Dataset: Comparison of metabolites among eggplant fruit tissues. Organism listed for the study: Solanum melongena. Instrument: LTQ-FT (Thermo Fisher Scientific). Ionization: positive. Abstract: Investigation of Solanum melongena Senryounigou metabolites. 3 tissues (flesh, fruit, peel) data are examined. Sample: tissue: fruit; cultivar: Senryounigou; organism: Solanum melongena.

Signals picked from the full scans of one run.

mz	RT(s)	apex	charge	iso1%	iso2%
1147.759	2246	1.3e3	-	-	-
346.295	2248	1.5e3	-	-	-
714.587	2248	1.4e3	-	-	-
236.180	2248	7.8e2	-	-	-
655.390	2251	3.3e3	-	-	-
1118.550	2251	1.8e3	-	-	-
1140.746	2251	1.6e3	-	-	-
478.347	2251	1.2e3	-	-	-
1132.674	2253	3.2e3	-	-	-
239.153	2253	2.7e3	-	-	-
159.429	2253	2.6e3	-	-	-
1118.637	2253	2.4e3	-	-	-
159.428	2253	2.4e3	-	-	-
1118.854	2253	1.8e3	-	-	-
266.232	2253	1.6e3	-	-	-
1102.544	2253	1.4e3	-	-	-
609.243	2253	1.2e3	1	64	-
159.426	2253	1.1e3	-	-	-
378.040	2255	3.4e3	-	-	-
1118.777	2255	3.1e3	-	-	-
239.139	2255	2.8e3	-	-	-
1049.057	2255	2.6e3	2	122	-
159.431	2255	2.4e3	-	-	-
1220.770	2255	2.4e3	-	-	-
1086.566	2255	2.4e3	-	-	-
377.041	2255	1.9e3	-	-	-
380.043	2255	1.6e3	-	-	-
610.309	2255	1.4e3	-	-	-
1102.619	2255	1.3e3	-	-	-
1139.566	2255	1.2e3	-	-	-
1184.751	2255	1.0e3	-	-	-
559.342	2255	1.0e3	-	-	-
810.483	2255	6.3e2	-	-	-
239.137	2257	3.5e3	-	-	-
239.135	2257	3.3e3	-	-	-
478.339	2257	2.8e3	-	-	-
478.229	2257	1.8e3	-	-	-
478.217	2257	1.7e3	-	-	-
159.427	2257	1.4e3	-	-	-
478.361	2257	1.3e3	-	-	-
